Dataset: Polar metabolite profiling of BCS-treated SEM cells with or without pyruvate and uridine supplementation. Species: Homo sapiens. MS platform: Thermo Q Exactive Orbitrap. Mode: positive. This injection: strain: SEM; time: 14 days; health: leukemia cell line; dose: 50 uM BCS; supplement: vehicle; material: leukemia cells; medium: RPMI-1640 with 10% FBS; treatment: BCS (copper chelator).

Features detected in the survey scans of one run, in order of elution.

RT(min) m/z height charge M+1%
8.76 162.997 5.1e4 - -
8.76 184.180 4.9e4 - -
8.76 300.200 4.5e4 - -
8.76 384.293 4.2e4 - -
8.79 164.090 5.6e5 - -
8.79 218.110 6.7e4 - -
8.81 114.055 5.0e5 - -
8.81 176.091 4.8e5 - -
8.81 366.130 1.3e5 - -
8.81 187.069 8.6e4 - -
8.81 210.042 8.0e4 - -
8.81 115.123 7.7e4 - -
8.81 687.138 7.7e4 - -
8.81 138.066 7.2e4 - -
8.81 352.319 7.2e4 - -
8.81 184.112 5.8e4 - -
8.81 421.319 5.0e4 - -
8.81 314.145 4.3e4 - -
8.84 371.039 2.2e5 - -
8.84 343.151 1.3e5 - -
8.84 97.991 7.5e4 - -
8.84 158.117 6.2e4 - -
8.84 165.144 5.5e4 - -
8.84 126.055 4.5e4 - -
8.84 79.021 4.5e4 - -
8.84 141.091 4.1e4 - -
8.86 135.095 2.1e5 - -
8.86 375.196 1.8e5 - -
8.86 358.070 1.3e5 - -
8.86 377.048 9.7e4 - -
8.86 250.999 6.7e4 - -
8.86 463.143 6.0e4 - -
8.86 214.180 5.7e4 - -
8.86 722.503 5.4e4 - -
8.89 280.091 5.9e5 - -
8.89 128.143 4.0e5 - -
8.89 133.073 3.6e5 - -
8.89 175.072 3.6e5 - -
8.89 124.999 2.6e5 - -
8.89 362.082 1.5e5 - -
